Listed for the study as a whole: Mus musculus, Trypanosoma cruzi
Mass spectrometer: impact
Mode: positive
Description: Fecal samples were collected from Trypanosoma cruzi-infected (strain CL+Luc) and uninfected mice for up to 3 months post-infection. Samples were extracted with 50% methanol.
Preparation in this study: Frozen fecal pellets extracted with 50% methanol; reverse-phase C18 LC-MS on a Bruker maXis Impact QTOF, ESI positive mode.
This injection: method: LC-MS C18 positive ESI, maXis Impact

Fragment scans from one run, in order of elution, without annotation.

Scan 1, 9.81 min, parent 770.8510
peakList = [(90.9778,3),(158.9650,11),(216.9237,3),(226.9522,100),(227.9549,5),(265.9649,4),(294.9398,7),(362.9258,20),(388.8499,3),(430.9135,17),(498.9003,5),(767.7114,4),(768.3361,4)]

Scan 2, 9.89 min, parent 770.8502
peakList = [(158.9653,21),(197.9773,3),(216.9201,3),(226.9526,100),(265.9642,12),(294.9405,6),(320.8669,3),(362.9283,28),(430.9128,17),(627.5363,4),(767.9208,3)]

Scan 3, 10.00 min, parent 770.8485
peakList = [(90.9769,6),(129.9866,4),(158.9658,15),(216.9239,4),(226.9523,100),(227.9610,3),(255.9345,3),(265.9652,11),(294.9372,6),(352.8991,4),(362.9264,25),(430.9158,13),(767.7134,5),(767.9296,3),(768.1387,3)]

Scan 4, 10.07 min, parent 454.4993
peakList = [(90.9768,7),(158.9691,5),(184.8868,31),(226.2518,5),(252.8777,13),(254.2863,11),(256.2640,6),(436.4883,8),(437.4914,7),(452.4859,26),(452.5177,37),(454.4981,100)]

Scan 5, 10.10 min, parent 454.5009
peakList = [(90.9763,7),(184.8889,35),(226.2526,13),(252.8748,7),(254.2863,11),(258.2771,7),(282.3174,5),(436.4696,5),(436.5004,5),(437.4992,5),(452.5134,23),(454.5000,100)]

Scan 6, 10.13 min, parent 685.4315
peakList = [(90.9787,9),(107.9661,6),(129.9886,5),(158.9656,16),(200.9528,4),(216.9219,11),(226.9510,29),(243.9394,6),(265.9620,4),(683.4339,4),(685.4347,100)]

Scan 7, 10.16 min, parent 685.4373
peakList = [(90.9751,8),(158.9653,14),(216.9246,16),(226.9531,26),(243.9429,9),(265.9595,5),(685.4379,100)]

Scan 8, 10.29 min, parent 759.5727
peakList = [(90.9761,4),(129.9892,6),(158.9661,11),(184.8882,2),(216.9236,13),(218.9220,6),(226.9137,3),(226.9517,37),(227.9538,3),(265.9631,9),(284.9119,3),(294.9436,3),(320.8662,3),(352.8965,9),(354.8966,3),(362.9243,4),(420.8862,5),(647.4487,16),(648.4545,6),(747.5165,3),(756.3132,2),(759.5769,100)]

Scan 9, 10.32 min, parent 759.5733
peakList = [(90.9779,3),(129.9881,2),(158.9634,8),(200.9549,2),(216.9238,20),(218.9156,4),(226.9522,30),(227.9582,2),(243.9408,2),(265.9630,10),(284.9109,2),(352.8081,2),(352.8992,8),(420.8842,3),(535.3226,3),(536.3282,2),(647.4563,11),(648.4591,5),(649.4542,2),(756.1161,2),(756.3137,2),(759.5748,100)]

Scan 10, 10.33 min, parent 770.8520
peakList = [(90.9769,6),(129.9878,5),(158.9643,21),(216.9234,6),(226.9519,100),(227.9560,5),(265.9647,10),(294.9409,6),(362.9285,18),(363.9258,2),(427.8638,3),(430.9148,13),(498.9052,2),(756.5083,2),(759.1389,2),(767.5249,3),(767.7213,3),(767.9233,4),(768.1202,3)]

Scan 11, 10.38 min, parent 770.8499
peakList = [(90.9774,7),(129.9888,4),(158.9638,11),(226.9528,100),(227.9530,3),(228.9613,2),(265.9654,10),(294.9400,10),(359.8743,2),(362.9267,17),(401.9348,2),(430.9152,12),(498.9024,3),(767.7228,2),(767.9215,4),(768.1173,4)]

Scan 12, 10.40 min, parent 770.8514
peakList = [(90.9776,4),(129.9861,2),(158.9649,15),(216.9231,3),(226.9523,100),(227.9541,4),(228.9552,2),(265.9625,14),(294.9390,7),(320.8635,2),(362.9269,14),(430.9146,12),(498.9108,3),(767.7142,4),(767.9185,6),(768.1320,5)]

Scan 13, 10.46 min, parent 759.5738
peakList = [(90.9777,1),(129.9939,1),(158.9651,4),(197.9775,1),(216.9240,7),(218.9208,2),(226.9520,17),(265.9608,3),(294.9419,1),(352.8982,4),(354.8972,1),(362.9283,2),(420.8804,2),(430.9118,2),(535.3218,3),(647.4506,12),(648.4544,4),(649.4512,1),(756.3109,1),(756.7122,1),(757.1320,1),(759.5757,100)]

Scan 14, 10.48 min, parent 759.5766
peakList = [(90.9749,1),(129.9901,1),(158.9663,5),(200.9501,1),(216.9251,5),(218.9196,1),(226.9519,16),(265.9623,2),(352.8994,3),(354.8967,1),(362.9248,1),(420.8881,2),(430.9169,1),(517.3073,1),(535.3234,3),(537.3503,1),(647.4491,12),(648.4511,5),(747.5091,1),(756.3143,1),(756.5200,1),(759.5755,100)]

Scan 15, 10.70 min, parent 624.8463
peakList = [(158.9655,4),(216.9222,3),(218.9199,1),(226.9526,7),(331.9559,1),(393.9740,2),(413.9767,1),(415.9761,2),(455.9911,2),(475.9951,2),(477.9909,4),(540.0073,10),(541.0089,1),(558.0162,4),(622.0285,100),(623.0338,16)]

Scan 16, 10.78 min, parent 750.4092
peakList = [(90.9773,5),(129.9893,2),(158.9648,8),(216.9229,5),(218.9187,6),(226.9529,17),(265.9665,4),(362.9249,5),(430.9154,2),(709.2363,2),(709.3816,100),(710.3865,55),(711.3096,4),(711.3785,59),(712.3007,2),(712.3866,22),(713.3882,2),(747.0167,2),(747.1005,3),(747.3052,3),(747.5059,5),(747.7174,4)]

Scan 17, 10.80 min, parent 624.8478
peakList = [(158.9651,4),(216.9245,4),(226.9538,6),(331.9530,1),(393.9732,2),(413.9764,1),(455.9859,2),(475.9945,2),(477.9896,4),(540.0073,10),(541.0117,1),(558.0162,4),(622.0296,100),(623.0331,16)]

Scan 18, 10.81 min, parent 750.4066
peakList = [(129.9884,2),(158.9630,2),(216.9225,4),(226.9511,9),(243.9414,1),(265.9663,2),(352.8977,1),(693.3435,1),(709.3795,100),(710.2222,1),(710.3829,46),(711.3795,48),(712.3799,17),(713.3874,2),(747.3094,3),(747.5026,1),(747.7110,2),(747.8971,1),(748.1072,2),(750.3998,2)]

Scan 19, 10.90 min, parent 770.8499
peakList = [(90.9763,8),(129.9874,4),(158.9636,20),(197.9736,2),(200.9562,1),(226.9069,2),(226.9516,100),(227.9552,3),(265.9653,9),(294.9395,6),(362.9274,16),(363.9244,2),(430.9117,10),(498.9070,2),(767.5526,1),(767.7180,3),(767.9232,3),(768.1339,2),(768.1897,2),(768.3367,4),(768.5208,2)]

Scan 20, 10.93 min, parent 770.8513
peakList = [(90.9782,6),(129.9880,4),(158.9656,12),(216.9225,2),(226.9525,100),(227.9544,2),(228.9518,1),(265.9613,13),(294.9409,10),(304.9737,2),(362.9265,24),(363.9307,2),(401.9364,2),(430.9131,15),(431.9131,2),(432.9200,2),(498.8967,2),(767.5194,3),(767.7086,1),(767.9260,5),(768.1320,2),(768.3196,3)]

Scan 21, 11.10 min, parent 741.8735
peakList = [(90.9783,6),(129.9869,26),(158.9660,26),(197.9759,10),(216.9222,5),(226.9531,90),(259.2422,4),(265.9637,100),(294.9418,11),(304.9747,6),(362.9249,5),(401.9350,12),(430.9150,7),(469.9252,11),(738.5089,11),(738.6937,5),(738.8936,8),(739.0956,5)]

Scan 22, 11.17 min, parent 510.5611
peakList = [(90.9781,5),(129.9892,8),(158.9656,7),(197.9727,3),(240.2701,3),(254.2863,10),(256.2616,8),(258.2811,6),(259.2845,3),(282.3163,9),(283.2579,4),(286.3127,8),(464.5272,8),(492.5491,10),(493.5448,4),(507.5344,7),(508.4824,6),(508.5754,40),(510.5604,100)]

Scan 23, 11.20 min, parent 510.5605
peakList = [(129.9880,16),(197.9771,4),(254.2873,10),(256.2629,8),(265.9590,4),(282.3072,5),(283.2663,3),(283.3258,3),(284.2961,4),(286.3149,4),(304.9786,4),(464.5227,4),(492.5486,10),(493.5587,6),(507.5356,4),(508.5530,36),(508.5786,37),(510.5609,100)]

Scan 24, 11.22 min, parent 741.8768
peakList = [(90.9768,9),(129.9889,15),(158.9636,22),(197.9807,7),(198.9557,6),(200.9495,5),(226.9510,86),(265.9086,5),(265.9641,100),(294.9371,8),(333.9541,6),(362.9292,10),(401.9374,22),(430.9163,12),(469.9270,9),(738.4950,8),(738.7023,7),(738.9081,13),(739.3052,6)]

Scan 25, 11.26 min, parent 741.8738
peakList = [(90.9754,11),(129.9866,20),(158.9648,29),(197.9745,7),(200.9549,7),(226.9519,100),(227.9584,6),(243.9424,5),(265.9627,93),(266.9669,9),(294.9394,11),(333.9537,5),(336.9293,6),(362.9272,10),(401.9337,17),(430.9137,5),(469.9269,10),(738.5064,6),(738.7151,14),(738.9148,12),(739.3039,6)]

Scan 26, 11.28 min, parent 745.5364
peakList = [(90.9757,2),(129.9877,4),(158.9659,6),(197.9760,2),(200.9523,2),(226.9527,17),(265.9628,16),(266.9644,2),(270.9767,2),(294.9348,1),(336.9269,1),(362.9277,2),(401.9341,2),(430.9104,1),(729.6920,1),(729.8956,1),(743.5208,1),(743.8401,2),(744.0062,2),(745.5383,100)]

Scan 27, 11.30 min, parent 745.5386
peakList = [(90.9766,2),(129.9883,6),(158.9649,7),(197.9752,3),(200.9538,4),(226.9510,19),(227.9558,2),(265.9621,16),(266.9659,1),(270.9760,1),(294.9390,1),(304.9650,1),(336.9257,1),(362.9303,2),(401.9379,1),(430.9124,2),(743.5307,1),(743.9965,1),(745.5364,100)]

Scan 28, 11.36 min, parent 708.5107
peakList = [(90.9775,4),(129.9879,14),(158.9632,7),(197.9740,11),(200.9574,4),(216.9235,6),(226.9520,31),(243.9414,5),(265.9637,29),(439.2043,7),(495.2667,53),(496.2711,19),(497.2645,4),(551.3277,62),(552.3287,29),(553.3375,9),(607.3905,100),(608.3947,36),(609.4003,7),(663.4543,72),(664.4576,48),(665.4597,16)]

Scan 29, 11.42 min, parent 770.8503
peakList = [(90.9763,4),(129.9886,4),(158.9655,20),(226.9524,100),(227.9558,7),(255.9300,1),(265.9638,9),(294.9384,6),(362.9267,24),(363.9297,2),(430.9125,20),(469.9234,2),(498.9008,4),(727.4808,2),(728.4824,1),(759.3227,1),(759.9205,1),(767.7253,6),(767.9246,3),(768.1221,5),(768.3261,3),(768.5349,2)]

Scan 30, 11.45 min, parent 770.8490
peakList = [(90.9769,5),(129.9882,3),(158.9654,19),(159.9673,2),(226.8857,1),(226.9522,100),(227.9573,5),(228.9565,2),(265.9620,6),(294.9404,7),(362.9266,21),(430.9151,16),(431.9105,1),(498.8980,2),(760.8325,1),(767.5176,1),(767.7163,3),(767.9170,6),(768.1221,2),(768.3294,2),(768.5002,1)]

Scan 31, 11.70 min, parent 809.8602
peakList = [(90.9767,6),(129.9880,14),(158.9658,9),(197.9772,5),(200.9559,4),(226.9532,96),(265.9626,100),(266.9674,8),(294.9398,8),(333.9579,4),(362.9279,17),(401.9381,22),(402.9524,3),(430.9150,11),(469.9238,8),(470.9339,4),(515.8871,3),(537.9072,5),(805.9575,7),(806.1462,10),(806.3402,5)]

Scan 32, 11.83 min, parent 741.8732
peakList = [(90.9778,7),(129.9882,15),(158.9655,23),(197.9751,11),(226.9525,96),(227.9512,5),(228.9525,5),(265.9232,5),(265.9639,100),(266.9688,5),(294.9365,3),(333.9537,8),(362.9235,12),(401.9388,12),(430.9094,7),(469.9226,7),(738.3038,3),(738.5048,5),(738.6954,9),(738.9039,10),(739.0998,7),(739.3018,7)]

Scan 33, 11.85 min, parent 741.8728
peakList = [(90.9773,5),(129.9887,15),(158.9654,26),(197.9774,11),(200.9513,3),(226.9527,100),(265.9636,89),(266.9669,9),(294.9398,3),(304.9769,4),(333.9513,5),(362.9264,11),(401.9364,16),(430.9201,6),(469.9205,10),(729.3071,3),(738.5046,6),(738.7045,16),(738.8982,5),(739.1024,4)]

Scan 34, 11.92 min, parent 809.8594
peakList = [(90.9774,7),(129.9875,15),(135.0043,4),(158.9637,14),(197.9781,9),(226.9525,97),(265.9636,100),(266.9685,6),(294.9391,6),(304.9718,4),(333.9532,5),(362.9277,27),(401.9381,18),(430.9102,10),(469.9230,10),(605.9048,3),(806.3291,6),(806.7499,4)]

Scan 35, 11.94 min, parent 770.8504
peakList = [(90.9765,3),(129.9887,2),(158.9647,15),(226.9520,100),(227.9581,3),(228.9582,1),(265.9626,6),(294.9398,10),(362.9261,24),(430.9146,15),(431.9174,1),(498.9003,3),(759.3217,1),(767.7201,2),(767.9177,4),(768.1200,3),(768.3217,2),(768.4848,1)]

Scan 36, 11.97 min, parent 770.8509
peakList = [(90.9765,3),(129.9868,2),(158.9648,17),(226.9521,100),(227.9539,4),(265.9651,4),(294.9425,6),(362.9257,21),(363.9286,1),(430.9158,14),(431.9228,1),(498.8987,3),(767.5284,1),(767.7184,3),(767.9233,2),(768.0102,2),(768.1332,3),(768.3380,2),(768.5150,2)]

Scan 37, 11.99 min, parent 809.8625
peakList = [(90.9778,6),(129.9872,10),(158.9651,26),(197.9764,6),(226.9532,100),(227.9531,4),(265.9635,89),(266.9645,10),(267.9721,4),(294.9432,4),(304.9763,4),(333.9508,11),(362.9290,21),(401.9355,26),(430.9141,10),(469.9245,14),(794.1552,6),(796.9375,6),(806.1443,6),(806.3428,5),(806.5463,4)]

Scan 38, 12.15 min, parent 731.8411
peakList = [(90.9747,5),(158.9651,26),(216.9232,7),(226.9527,100),(252.8757,8),(265.9625,9),(320.8583,9),(352.8973,10),(362.9254,17),(388.8503,12),(420.8798,8),(430.9133,9),(456.8293,5),(720.9065,4),(729.6943,6),(729.8993,8),(730.1064,5)]

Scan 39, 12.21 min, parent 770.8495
peakList = [(90.9769,4),(158.9644,17),(226.9522,100),(227.9556,3),(228.9565,2),(294.9380,7),(362.9269,24),(363.9249,1),(364.9278,1),(430.9135,13),(431.9154,2),(498.9031,3),(566.8862,1)]

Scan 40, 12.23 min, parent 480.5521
peakList = [(254.2851,5),(480.5521,100)]
